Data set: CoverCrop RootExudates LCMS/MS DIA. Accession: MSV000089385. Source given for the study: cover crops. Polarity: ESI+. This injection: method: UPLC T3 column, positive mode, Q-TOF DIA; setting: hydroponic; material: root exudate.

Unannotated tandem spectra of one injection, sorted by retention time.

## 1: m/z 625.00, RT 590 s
tall	411.0934, 412.0948, 515.2617
medium	84.9602, 98.9618, 172.1701, 201.0466, 207.0324, 279.0938, 281.0508, 319.2228, 321.2404, 383.2059, 399.1791, 413.0923, 500.2954, 516.2650, 522.3079

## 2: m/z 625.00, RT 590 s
tall	172.1699, 411.0939, 412.0942, 515.2615
medium	84.9598, 98.9618, 201.0461, 207.0320, 254.2486, 279.0938, 281.0518, 319.2226, 321.2398, 399.1785, 413.0916, 435.2725, 516.2644, 522.3066

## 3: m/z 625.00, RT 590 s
tall	172.1696, 411.0932, 412.0941, 515.2617
medium	84.9600, 98.9619, 100.0757, 201.0468, 207.0319, 254.2484, 279.0942, 281.0512, 301.0758, 319.2232, 321.2398, 413.0919, 435.2709, 516.2648

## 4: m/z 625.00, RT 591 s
tall	172.1700, 254.2486, 411.0938, 515.2610
medium	84.9602, 98.9614, 173.1730, 201.0463, 207.0330, 279.0935, 281.0507, 319.2232, 412.0951, 413.0927, 435.2723, 516.2642
short	100.0760, 301.0766

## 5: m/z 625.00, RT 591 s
tall	172.1698, 254.2482, 411.0935
medium	84.9596, 98.9622, 173.1729, 201.0466, 279.0936, 281.0515, 319.2227, 412.0943, 413.0913, 435.2718, 515.2606
short	100.0765, 207.0323, 255.2523, 301.0768

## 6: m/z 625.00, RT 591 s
tall	172.1699, 254.2484, 411.0937
medium	84.9603, 173.1730, 201.0471, 279.0938, 319.2232, 412.0943, 413.0926, 515.2612
short	98.9621, 100.0757, 102.0918, 207.0322, 255.2521, 281.0512, 435.2726

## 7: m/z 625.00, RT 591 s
tall	172.1698, 254.2481, 411.0937
medium	84.9601, 173.1733, 201.0468, 279.0939, 319.2237, 412.0941, 413.0913, 515.2614
short	88.0761, 98.9621, 100.0760, 102.0915, 255.2512, 281.0521, 435.2711

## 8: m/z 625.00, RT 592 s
tall	172.1697, 254.2480, 411.0933
medium	84.9600, 98.9618, 173.1732, 201.0468, 279.0939, 319.2234, 412.0938, 515.2622
short	88.0763, 100.0761, 255.2519, 281.0518, 301.0748, 413.0914, 435.2727

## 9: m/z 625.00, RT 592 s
tall	172.1698, 254.2479, 411.0936
medium	84.9600, 98.9613, 173.1721, 201.0460, 279.0940, 301.0748, 319.2231, 412.0940, 413.0919, 515.2612
short	100.0758, 281.0521, 283.2249, 321.2388, 371.1645

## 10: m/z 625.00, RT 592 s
tall	172.1701, 254.2485, 279.0938, 411.0946
medium	84.9602, 98.9616, 100.0762, 173.1734, 201.0467, 283.2250, 301.0759, 319.2239, 321.2396, 355.2451, 371.1638, 412.0946, 413.0912, 515.2621

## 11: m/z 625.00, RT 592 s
tall	84.9599, 98.9616, 172.1696, 201.0472, 254.2482, 279.0935, 319.2229, 355.2465, 411.0937, 515.2615
medium	100.0761, 283.2233, 301.0760, 321.2401, 371.1614, 429.2814, 475.3055, 516.4417

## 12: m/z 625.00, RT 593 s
tall	84.9602, 98.9613, 100.0759, 172.1696, 201.0471, 279.0934, 301.0755, 319.2231, 321.2384, 327.2510, 355.2460, 411.0936, 429.2830, 453.2923, 475.3046, 498.4306, 515.2612, 516.4406

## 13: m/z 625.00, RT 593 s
tall	84.9603, 98.9620, 201.0467, 279.0934, 301.0766, 319.2233, 355.2457, 429.2812, 453.2923, 475.3048, 498.4305, 515.2617, 516.4407
medium	100.0754, 124.0873, 172.1697, 371.1628, 517.4441

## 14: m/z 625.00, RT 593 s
tall	84.9600, 98.9623, 201.0472, 279.0942, 319.2235, 355.2457, 429.2828, 475.3047, 498.4318, 516.4416
medium	100.0763, 124.0873, 301.0757, 371.1642, 453.2929, 499.4354, 515.2627, 517.4449

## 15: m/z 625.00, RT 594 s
tall	84.9601, 98.9618, 201.0466, 279.0937, 319.2232, 429.2824, 475.3049, 498.4306, 516.4405
medium	100.0756, 301.0749, 321.2366, 355.2450, 371.1636, 453.2920, 497.3160, 517.4443, 519.3301

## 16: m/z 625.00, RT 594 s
tall	84.9596, 98.9615, 100.0760, 201.0465, 279.0940, 301.0757, 319.2232, 371.1632, 429.2830, 435.2722, 453.2913, 475.3053, 497.3203, 498.4307, 516.4407
medium	327.2504, 355.2444, 517.4455

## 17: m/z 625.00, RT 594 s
tall	84.9601, 98.9617, 100.0756, 201.0463, 279.0938, 301.0756, 319.2229, 327.2502, 371.1635, 429.2827, 435.2718, 453.2916, 475.3048, 497.3190, 498.4321, 516.4418
medium	321.2371, 519.3313

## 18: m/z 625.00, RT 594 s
tall	84.9599, 98.9618, 100.0760, 201.0464, 279.0938, 301.0746, 319.2235, 321.2385, 327.2502, 371.1604, 399.2718, 431.2784, 435.2716, 453.2917, 475.3055, 497.3171, 516.4404, 519.3303

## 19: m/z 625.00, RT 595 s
tall	84.9596, 98.9617, 100.0752, 201.0473, 279.0935, 301.0750, 319.2230, 327.2503, 371.1644, 399.2721, 409.2668, 435.2713, 453.2914, 475.3058, 497.3146, 519.3294
medium	321.2371, 431.2777

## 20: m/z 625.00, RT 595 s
tall	84.9598, 98.9617, 100.0762, 201.0469, 279.0937, 319.2238, 327.2506, 399.2721, 435.2721, 453.2929, 475.3044, 497.3176
medium	301.0765, 371.1626, 409.2669, 431.2778, 475.8085, 519.3306

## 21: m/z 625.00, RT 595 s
tall	84.9595, 98.9617, 201.0464, 279.0938, 319.2237, 327.2508, 399.2714
medium	100.0761, 301.0762, 371.1638, 409.2666, 431.2779, 435.2711, 453.2921, 473.3089, 475.3056, 497.3170, 519.3311

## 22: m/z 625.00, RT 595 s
tall	84.9601, 201.0466, 279.0940, 319.2233, 327.2506, 399.2714
medium	98.9618, 100.0759, 228.2332, 301.0763, 328.2533, 371.1635, 409.2659, 435.2711, 473.3076, 475.3041, 497.3169, 519.3287

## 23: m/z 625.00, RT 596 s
tall	201.0466, 279.0940, 319.2234, 327.2508, 399.2715
medium	84.9598, 98.9616, 100.0758, 228.2334, 324.3264, 328.2540, 409.2661, 431.2796, 473.3101, 475.3059, 497.3184, 519.3318, 541.3428

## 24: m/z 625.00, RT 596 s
tall	279.0939, 319.2234, 327.2505, 399.2715
medium	84.9600, 98.9617, 100.0760, 201.0468, 228.2324, 301.0751, 324.3270, 328.2541, 409.2661, 475.3064, 497.3178, 519.3298, 541.3435, 603.4088

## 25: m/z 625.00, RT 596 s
tall	201.0468, 279.0938, 319.2234, 327.2508
medium	84.9597, 98.9616, 100.0764, 228.2328, 301.0757, 324.3261, 328.2525, 399.2719, 409.2662, 431.2788, 475.3056, 497.3187, 519.3313, 603.4074

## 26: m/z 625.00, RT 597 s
tall	84.9602, 98.9618, 201.0467, 279.0937, 319.2238, 327.2501, 409.2663
medium	100.0758, 228.2318, 301.0754, 324.3263, 399.2719, 443.2980, 475.3051, 497.3183, 519.3304, 541.3442, 603.4088

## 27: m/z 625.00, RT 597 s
tall	84.9598, 98.9616, 201.0465, 279.0940, 319.2237, 327.2503, 409.2658, 443.2971
medium	100.0762, 301.0760, 371.2769, 431.2779, 475.3071, 497.3193, 519.3318, 541.3438, 563.3611, 603.4081

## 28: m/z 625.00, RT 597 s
tall	84.9602, 98.9620, 201.0466, 279.0940, 319.2241, 327.2500, 409.2657, 443.2979
medium	100.0763, 117.0916, 301.0759, 371.2751, 431.2788, 497.3188, 519.3307, 541.3425, 563.3614, 603.4081

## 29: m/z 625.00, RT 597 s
tall	84.9601, 98.9618, 201.0473, 279.0941, 319.2243, 327.2502, 371.2771, 409.2668, 443.2989, 603.4078
medium	100.0762, 117.0905, 175.1342, 301.0758, 320.2289, 519.3317, 541.3452, 563.3611

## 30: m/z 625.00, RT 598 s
tall	84.9602, 98.9621, 201.0468, 279.0937, 319.2247, 327.2505, 371.2773, 409.2661, 443.2981
medium	100.0758, 117.0911, 175.1339, 301.0761, 320.2275, 415.3025, 429.3188, 444.3010, 603.4087

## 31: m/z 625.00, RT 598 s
tall	98.9618, 201.0463, 279.0936, 319.2238, 327.2498, 371.2768, 409.2667, 443.2983
medium	84.9599, 100.0759, 175.1324, 301.0762, 372.2820, 415.3040, 429.3172, 444.3009, 563.3645, 603.4074

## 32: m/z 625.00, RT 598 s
tall	279.0933, 319.2242, 371.2773, 443.2979
medium	84.9604, 98.9620, 100.0759, 175.1334, 201.0468, 301.0754, 324.3270, 327.2507, 372.2806, 409.2658, 409.7681, 429.3212, 487.3249, 603.4082

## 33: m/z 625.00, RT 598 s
tall	371.2765
medium	84.9597, 98.9620, 100.0765, 201.0463, 279.0937, 301.0757, 319.2237, 324.3266, 327.2507, 372.2805, 409.2664, 415.3023, 429.3174, 443.2968, 487.3242, 603.4084
short	321.2379

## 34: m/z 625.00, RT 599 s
tall	371.2769
medium	84.9600, 98.9618, 100.0762, 201.0464, 279.0947, 301.0757, 319.2235, 324.3262, 327.2495, 372.2803, 409.2655, 415.3030, 429.3192, 443.2977, 487.3244, 603.4081
short	529.3652

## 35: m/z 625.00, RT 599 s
tall	324.3261, 371.2771, 487.3245
medium	84.9602, 98.9622, 201.0475, 279.0944, 319.2242, 325.3304, 327.2499, 372.2807, 409.2667, 415.3044, 488.3284, 507.3843, 527.2640, 529.3651, 603.4083

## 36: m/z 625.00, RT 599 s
tall	324.3265, 371.2768, 487.3240
medium	84.9601, 98.9615, 201.0469, 279.0940, 319.2234, 325.3289, 327.2507, 372.2797, 409.2658, 415.3026, 488.3286, 527.2628, 529.3651, 531.3512, 603.4091

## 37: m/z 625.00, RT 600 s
tall	324.3268, 371.2772, 487.3246, 531.3510
medium	84.9603, 98.9616, 201.0469, 227.2009, 279.0938, 319.2229, 325.3293, 372.2807, 385.2925, 409.2667, 415.3034, 507.3828, 529.3646, 603.4091

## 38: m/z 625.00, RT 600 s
tall	201.0471, 279.0932, 324.3265, 371.2769, 401.3900, 415.3027, 487.3246, 531.3514
medium	84.9598, 98.9617, 227.2015, 319.2229, 325.3294, 371.1638, 385.2927, 409.2661, 529.3634, 532.3558

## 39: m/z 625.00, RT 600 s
tall	279.0940, 324.3264, 371.2768, 401.3893, 415.3038, 487.3239, 531.3510
medium	84.9599, 98.9617, 201.0471, 227.2009, 319.2232, 371.1632, 385.2932, 409.2669, 416.3068, 532.3548, 575.3782

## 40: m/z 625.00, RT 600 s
tall	401.3890, 415.3032, 531.3507
medium	84.9594, 98.9615, 201.0469, 227.2006, 279.0937, 319.2228, 324.3260, 339.1584, 371.1628, 371.2770, 385.2926, 416.3064, 487.3246, 532.3533, 575.3752

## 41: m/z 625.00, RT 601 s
tall	401.3889, 415.3030, 531.3506, 575.3766
medium	84.9599, 98.9616, 201.0463, 227.2009, 279.0937, 319.2221, 339.1582, 371.1631, 371.2760, 385.2924, 402.3924, 416.3061, 532.3538, 576.3790

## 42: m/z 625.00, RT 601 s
tall	415.3036, 531.3513, 575.3776
medium	84.9602, 98.9615, 201.0471, 227.2014, 279.0942, 319.2225, 339.1584, 371.1630, 385.2936, 401.3895, 416.3072, 459.3287, 532.3541, 576.3815, 619.4026

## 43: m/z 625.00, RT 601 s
tall	415.3033, 575.3770
medium	98.9617, 201.0464, 227.2011, 279.0938, 319.2225, 339.1583, 365.1458, 371.1628, 385.2941, 401.3891, 416.3069, 429.3179, 459.3294, 531.3503, 576.3795, 619.4029

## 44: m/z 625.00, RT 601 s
tall	227.2009, 371.1634, 415.3033, 575.3768, 619.4028
medium	98.9617, 201.0473, 279.0941, 319.2222, 339.1577, 365.1464, 401.3898, 416.3074, 429.3188, 459.3289, 531.3519, 576.3811, 620.4075

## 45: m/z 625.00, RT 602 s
tall	227.2010, 371.1630, 415.3036, 459.3289, 575.3770, 619.4025
medium	84.9602, 98.9619, 201.0469, 279.0935, 319.2233, 339.1581, 365.1463, 416.3055, 429.3184, 460.3332, 576.3790, 620.4067

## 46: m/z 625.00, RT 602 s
tall	227.2009, 371.1629, 415.3029, 459.3290, 575.3766, 619.4028
medium	98.9613, 201.0463, 279.0940, 319.2226, 339.1581, 365.1456, 372.1662, 424.1458, 429.3181, 460.3329, 576.3790, 620.4068

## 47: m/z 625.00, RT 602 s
tall	227.2011, 371.1629, 415.3028, 459.3291, 575.3764, 619.4023
medium	84.9599, 98.9618, 201.0468, 279.0939, 339.1589, 365.1453, 372.1654, 424.1449, 429.3180, 460.3322, 576.3805, 620.4064

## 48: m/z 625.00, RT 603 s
tall	227.2007, 371.1631, 459.3290, 619.4036
medium	98.9614, 201.0464, 279.0940, 339.1588, 365.1458, 372.1660, 415.3030, 424.1453, 429.3193, 460.3329, 473.3445, 503.3559, 575.3765, 620.4079

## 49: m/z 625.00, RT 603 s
tall	227.2007, 371.1628, 459.3293, 619.4023
medium	84.9605, 98.9614, 201.0462, 279.0935, 339.1580, 365.1453, 372.1658, 415.3028, 424.1458, 429.3181, 460.3320, 473.3448, 503.3554, 620.4069

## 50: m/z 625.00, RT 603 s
tall	227.2005, 371.1629, 459.3295, 503.3561, 619.4023
medium	84.9602, 98.9623, 201.0468, 279.0945, 339.1589, 365.1458, 372.1661, 385.2924, 415.3036, 424.1457, 429.3189, 460.3332, 473.3443

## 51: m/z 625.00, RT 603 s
tall	227.2009, 371.1629, 459.3293, 503.3548
medium	84.9601, 98.9617, 201.0467, 279.0935, 365.1458, 372.1662, 385.2917, 406.1717, 424.1443, 429.3181, 460.3322, 473.3448, 504.3583, 619.4009

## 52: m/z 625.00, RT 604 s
tall	227.2011, 371.1627, 459.3292, 503.3557
medium	84.9597, 98.9613, 201.0465, 279.0942, 365.1457, 372.1665, 385.2914, 406.1726, 424.1455, 429.3192, 473.3439, 504.3582, 547.3820, 619.4035

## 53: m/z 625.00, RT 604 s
tall	227.2010, 371.1637, 503.3560
medium	84.9600, 98.9617, 133.0858, 201.0468, 279.0941, 365.1455, 372.1664, 385.2928, 424.1453, 429.3183, 459.3294, 473.3450, 504.3578, 517.3719, 547.3817

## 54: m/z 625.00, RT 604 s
tall	371.1628, 503.3553, 547.3814
medium	84.9598, 98.9619, 201.0466, 227.2007, 279.0942, 365.1452, 372.1665, 385.2924, 424.1443, 429.3188, 459.3286, 473.3439, 504.3583, 517.3700, 527.2614

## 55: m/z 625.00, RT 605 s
tall	371.1632, 503.3554, 547.3814
medium	84.9597, 98.9613, 201.0467, 227.2008, 279.0931, 365.1453, 372.1665, 424.1460, 429.3187, 459.3294, 473.3449, 504.3593, 517.3715, 527.2617, 548.3843

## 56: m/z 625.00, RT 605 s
tall	371.1631, 503.3551, 547.3814
medium	98.9618, 201.0469, 227.2014, 279.0940, 365.1455, 372.1678, 424.1451, 429.3190, 459.3302, 473.3449, 517.3705, 527.2616, 548.3850, 561.3980, 591.4092

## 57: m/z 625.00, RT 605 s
tall	371.1623, 503.3544, 547.3814, 591.4070
medium	84.9597, 98.9612, 201.0467, 227.2009, 279.0942, 365.1459, 372.1657, 424.1436, 429.3183, 473.3447, 517.3713, 527.2617, 548.3837, 561.3956

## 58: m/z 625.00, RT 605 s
tall	371.1632, 547.3821, 591.4080
medium	84.9602, 98.9621, 133.0873, 201.0469, 279.0936, 365.1463, 429.3191, 473.3443, 477.2825, 503.3562, 517.3707, 527.2623, 548.3851, 561.3972, 592.4113

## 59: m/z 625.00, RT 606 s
tall	201.0468, 279.0935, 371.1629, 429.3190, 517.3710, 527.2606, 547.3813, 591.4086
medium	84.9603, 98.9616, 365.1456, 443.2072, 473.3443, 477.2827, 503.3560, 548.3845, 561.3967, 592.4120

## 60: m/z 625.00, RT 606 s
tall	279.0944, 371.1636, 429.3184, 527.2614, 547.3821, 591.4080
medium	84.9600, 98.9619, 201.0470, 365.1462, 372.1673, 443.2078, 473.3448, 503.3556, 517.3715, 561.3987, 592.4114, 605.4241

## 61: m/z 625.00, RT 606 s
tall	201.0468, 279.0946, 371.1633, 473.3463, 527.2617, 547.3813, 591.4081
medium	84.9600, 98.9616, 133.0862, 365.1462, 429.3182, 443.2048, 477.2835, 517.3712, 561.3969, 592.4114, 605.4229

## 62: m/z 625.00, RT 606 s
tall	201.0466, 279.0946, 371.1634, 429.3183, 443.2072, 473.3455, 527.2620, 561.3972, 591.4083
medium	84.9601, 98.9619, 133.0866, 341.2655, 365.1459, 517.3708, 547.3817, 592.4114, 605.4241

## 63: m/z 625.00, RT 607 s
tall	201.0471, 279.0939, 365.1463, 371.1630, 429.3185, 443.2072, 473.3461, 527.2619, 561.3970, 591.4079, 605.4249
medium	84.9598, 98.9620, 341.2664, 517.3712, 521.3101, 547.3823, 592.4107

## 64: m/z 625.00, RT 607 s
tall	201.0467, 279.0946, 371.1632, 429.3187, 443.2075, 473.3447, 527.2616, 561.3975, 591.4084, 605.4239
medium	84.9601, 98.9619, 133.0862, 341.2669, 365.1454, 372.1684, 517.3710, 521.3093

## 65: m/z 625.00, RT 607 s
tall	98.9615, 201.0468, 279.0943, 371.1626, 429.3191, 443.2076, 473.3442, 517.3712, 527.2616, 605.4233
medium	84.9601, 100.0760, 133.0868, 341.2677, 365.1459, 521.3092, 561.3969, 591.4079

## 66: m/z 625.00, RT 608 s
tall	201.0468, 279.0941, 341.2662, 371.1631, 429.3184, 443.2066, 473.3445, 517.3707, 527.2620, 605.4240
medium	84.9605, 98.9618, 365.1458, 372.1666, 375.2507, 521.3098, 561.3979, 591.4084

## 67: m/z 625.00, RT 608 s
tall	98.9614, 201.0468, 279.0936, 371.1635, 443.2065, 473.3440, 517.3713, 527.2623, 605.4236
medium	84.9600, 133.0865, 341.2667, 365.1469, 372.1667, 375.2513, 429.3180, 521.3107, 561.3973

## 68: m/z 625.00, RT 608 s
tall	98.9620, 201.0469, 279.0945, 341.2671, 371.1634, 375.2506, 443.2069, 473.3456, 517.3723, 527.2622, 605.4257
medium	84.9600, 100.0764, 301.0761, 365.1462, 429.3192, 521.3110, 561.3983

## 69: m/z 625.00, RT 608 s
tall	98.9617, 201.0469, 279.0940, 371.1638, 375.2510, 443.2067, 473.3451, 517.3711, 527.2626, 561.3972
medium	84.9599, 133.0864, 341.2663, 365.1456, 372.1663, 419.2767, 429.3180, 605.4234

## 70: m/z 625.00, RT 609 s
tall	201.0473, 279.0947, 365.1459, 371.1632, 375.2503, 443.2075, 473.3448, 517.3722, 527.2623, 561.3983
medium	84.9600, 98.9616, 100.0757, 341.2672, 419.2778, 429.3191, 565.3350, 605.4230

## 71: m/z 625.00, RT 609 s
tall	201.0468, 279.0936, 365.1460, 371.1634, 375.2504, 443.2061, 473.3445, 517.3708, 527.2627, 561.3972, 605.4235
medium	84.9600, 98.9618, 100.0757, 341.2665, 372.1660, 419.2791, 429.3190

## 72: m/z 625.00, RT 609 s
tall	98.9619, 201.0468, 279.0941, 365.1459, 371.1635, 375.2510, 473.3458, 517.3710, 527.2617, 561.3969
medium	84.9599, 100.0758, 242.2490, 341.2664, 419.2769, 429.3181, 443.2060, 605.4230

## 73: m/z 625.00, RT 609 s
tall	201.0469, 279.0940, 365.1457, 371.1630, 375.2502, 473.3454, 517.3713, 561.3967, 605.4227
medium	84.9598, 98.9618, 242.2477, 341.2651, 372.1661, 419.2779, 443.2062, 463.3023, 527.2609

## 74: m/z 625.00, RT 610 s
tall	201.0468, 279.0941, 371.1630, 375.2508, 561.3970, 605.4245
medium	84.9597, 98.9617, 100.0764, 242.2479, 301.0764, 341.2670, 365.1462, 419.2770, 463.3037, 473.3448, 517.3707, 527.2623
